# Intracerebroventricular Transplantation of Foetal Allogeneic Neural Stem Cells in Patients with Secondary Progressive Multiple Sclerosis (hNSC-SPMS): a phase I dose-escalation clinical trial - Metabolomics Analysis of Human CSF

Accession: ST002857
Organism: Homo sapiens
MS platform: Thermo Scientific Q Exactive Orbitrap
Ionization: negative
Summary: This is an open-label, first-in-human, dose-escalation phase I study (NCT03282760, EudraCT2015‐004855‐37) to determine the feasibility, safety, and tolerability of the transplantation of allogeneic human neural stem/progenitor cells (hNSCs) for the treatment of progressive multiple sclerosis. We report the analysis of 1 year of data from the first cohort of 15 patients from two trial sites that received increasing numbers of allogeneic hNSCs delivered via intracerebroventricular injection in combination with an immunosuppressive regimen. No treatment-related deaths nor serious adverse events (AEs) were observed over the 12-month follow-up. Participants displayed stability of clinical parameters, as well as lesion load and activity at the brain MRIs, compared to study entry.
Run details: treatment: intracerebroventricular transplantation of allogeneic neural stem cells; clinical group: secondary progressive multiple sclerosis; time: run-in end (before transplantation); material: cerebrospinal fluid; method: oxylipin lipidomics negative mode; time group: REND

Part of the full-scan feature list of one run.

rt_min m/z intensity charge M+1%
4.86 299.044 8.8e5 1 13
4.87 433.103 1.8e6 1 33
4.88 299.027 7.8e5 - -
4.89 447.064 1.9e6 1 36
4.89 493.070 5.0e5 1 39
4.89 337.206 4.5e5 1 19
4.92 339.200 4.0e6 1 21
4.94 373.045 4.5e6 1 27
4.94 540.331 4.2e5 1 27
4.94 463.096 4.1e5 1 37
4.95 599.060 5.0e5 1 57
4.96 493.070 1.0e6 1 45
4.98 371.066 2.4e6 1 27
5.00 433.103 1.1e6 1 32
5.01 373.045 5.6e6 1 28
5.01 387.097 2.5e6 1 29
5.01 301.006 4.2e5 - -
5.03 447.064 2.0e6 1 37
5.03 225.007 1.3e6 1 2
5.05 523.062 3.6e5 1 43
5.08 493.070 4.9e6 1 41
5.10 575.070 2.1e6 1 43
5.11 449.043 1.6e7 1 39
5.11 521.083 5.1e6 1 46
5.11 585.099 1.9e6 1 49
5.11 495.049 1.9e6 1 38
5.11 377.004 1.3e6 1 27
5.11 517.031 1.3e6 1 38
5.11 423.009 5.8e5 1 30
5.11 304.964 5.4e5 - -
5.11 419.051 4.0e5 1 31
5.11 629.126 3.8e5 1 49
5.11 599.060 2.3e6 1 52
5.11 567.088 1.1e6 1 45
5.11 509.011 3.6e5 1 45
5.12 681.297 5.0e6 1 38
5.12 657.138 6.8e5 1 60
5.12 655.422 5.1e5 1 39
5.12 671.268 3.9e5 1 37
5.20 523.062 3.5e5 1 43
5.20 371.066 1.2e6 1 28
5.27 447.064 2.2e6 1 32
5.27 357.014 1.2e6 1 22
5.28 137.026 8.5e5 - -
5.28 625.167 5.4e5 1 53
5.28 239.059 3.8e8 - -
5.28 223.028 3.6e8 - -
5.28 313.079 1.4e8 1 22
5.28 240.059 5.4e7 1 9
5.28 224.027 4.6e7 1 10
5.28 165.040 4.5e7 1 4
5.28 241.056 4.0e7 - -
5.28 225.025 3.6e7 1 2
5.28 297.047 3.0e7 - -
5.28 149.008 1.7e7 1 3
5.28 298.046 5.7e6 - -
5.28 135.047 4.8e6 1 4
5.28 166.039 4.4e6 1 6
5.28 299.044 4.2e6 - -
5.28 285.065 1.8e6 1 15
5.28 359.084 1.4e6 1 24
5.28 317.072 9.7e5 - -
5.28 283.086 6.6e5 - -
5.28 313.655 6.0e5 - -
5.28 312.498 5.5e5 - -
5.28 211.046 3.9e5 - -
5.28 136.047 3.8e5 - -
5.29 581.140 3.9e7 1 48
5.29 223.375 2.0e6 1 12
5.29 239.445 2.0e6 1 15
5.29 150.008 1.7e6 1 5
5.29 222.679 1.6e6 - -
5.29 238.672 1.6e6 - -
5.29 243.053 1.3e6 - -
5.29 222.683 1.1e6 - -
5.29 313.659 6.9e5 - -
5.29 300.043 5.8e5 - -
5.29 312.505 4.8e5 - -
5.29 206.996 4.0e5 - -
5.30 571.112 5.5e6 1 46
5.30 209.067 7.4e5 - -
5.30 100.932 4.0e5 - -
5.30 238.677 1.1e6 - -
5.30 242.061 1.0e6 - -
5.30 112.984 5.0e5 - -
5.30 315.058 4.8e5 - -
5.31 387.061 5.5e5 1 30
5.31 509.064 3.8e5 1 38
5.32 463.059 3.9e6 1 37
5.32 521.083 1.3e6 1 51
5.32 589.086 5.9e5 1 48
5.32 449.043 1.3e6 1 37
5.32 567.089 3.6e5 1 48
5.33 523.062 9.2e5 1 40
5.34 299.026 1.6e6 - -
5.39 463.059 2.7e6 1 35
5.39 371.066 1.1e6 1 27
5.39 599.060 3.2e6 1 53
5.39 645.066 1.2e6 1 52
5.39 635.037 6.3e5 1 54
5.39 509.010 4.8e5 1 42
5.42 449.312 5.8e5 1 23
5.44 523.062 1.4e6 1 43
5.44 447.064 4.3e5 1 36
5.48 671.100 9.4e6 1 61
5.48 707.077 4.4e5 1 61
5.48 581.049 4.0e5 1 53
5.50 327.233 5.2e5 1 22
5.51 255.233 3.8e5 1 17
5.52 375.275 2.9e6 1 21
5.52 365.246 5.4e5 1 21
5.54 613.076 4.0e5 1 52
5.54 377.273 3.7e5 - -
5.54 299.026 2.5e6 - -
5.54 300.026 4.7e5 - -
5.54 301.023 3.6e5 - -
5.56 707.077 9.1e5 1 55
5.56 731.157 6.2e5 1 60
5.56 581.049 5.4e5 1 46
5.57 671.100 9.0e6 1 61
5.57 717.106 3.9e6 1 63
5.57 567.088 2.7e6 1 47
5.58 473.282 4.1e5 1 29
5.59 447.064 3.7e6 1 37
5.59 375.275 1.4e6 1 23
5.59 255.233 6.1e5 - -
5.59 365.246 5.7e5 1 22
5.60 599.060 7.8e5 1 47
5.60 493.069 3.7e5 1 35
5.61 253.217 4.0e5 - -
5.61 283.264 3.8e5 1 22
5.62 461.116 3.6e8 1 44
5.62 389.077 1.4e7 1 28
5.62 371.066 9.1e6 1 27
5.62 465.109 7.3e6 1 24
5.62 511.116 3.5e6 - -
5.62 743.140 1.9e6 1 76
5.62 445.085 1.4e6 - -
5.62 435.082 1.4e6 1 32
5.62 565.164 3.6e5 1 48
5.62 507.121 1.6e8 1 45
5.62 593.122 3.2e6 1 53
5.62 299.026 2.8e6 - -
5.62 597.080 7.6e5 1 57
5.62 683.173 5.8e5 1 57
5.62 317.037 5.1e5 - -
5.62 300.025 5.0e5 - -
5.62 359.084 4.8e5 - -
5.62 524.109 3.5e5 1 44
5.62 301.023 3.5e5 - -
5.63 373.045 8.4e5 1 29
5.63 501.087 7.1e5 1 34
5.63 497.093 7.7e6 1 35
5.63 551.148 2.2e6 1 40
5.63 417.072 1.2e6 1 28
5.63 512.116 8.9e5 1 27
5.63 282.995 4.7e5 - -
5.63 446.084 4.5e5 - -
5.63 509.317 3.4e5 - -
5.65 505.940 3.5e5 - -
5.65 521.082 3.1e6 1 43
5.65 611.133 4.6e5 1 54
5.68 599.060 1.2e6 1 54
5.68 671.100 3.5e6 1 65
5.68 317.071 6.5e5 - -
5.68 137.026 4.4e5 - -
5.69 313.079 9.0e7 1 23
5.69 165.040 6.3e7 1 4
5.69 655.159 2.9e7 1 59
5.69 239.059 2.3e7 1 2
5.69 223.028 2.2e7 1 3
5.69 149.008 1.6e7 1 3
5.69 297.047 1.5e7 - -
5.69 166.039 6.5e6 1 7
5.69 387.097 3.5e6 1 31
5.69 135.047 3.4e6 - -
5.69 240.058 2.9e6 1 14
5.69 298.046 2.8e6 - -
5.69 224.027 2.7e6 1 8
5.69 299.044 1.8e6 - -
5.69 316.075 1.6e6 1 10
5.69 150.008 1.5e6 1 6
5.69 209.066 1.1e6 1 5
5.69 645.131 2.3e6 1 64
5.72 475.132 3.4e5 1 33
5.76 647.110 2.0e6 - -
5.76 521.083 3.6e7 1 49
5.76 611.133 6.5e6 1 56
5.76 567.088 4.1e6 1 47
5.76 449.043 1.7e6 1 34
5.76 491.090 1.1e6 1 38
5.76 495.049 7.2e5 1 40
5.76 593.123 5.9e5 1 47
5.76 674.129 5.1e5 1 60
5.76 377.004 4.3e5 1 31
5.76 419.051 3.6e5 1 31
5.77 373.045 5.9e5 1 29
5.78 445.085 6.9e6 1 36
5.78 657.138 1.9e6 1 58
5.78 649.107 1.4e6 1 44
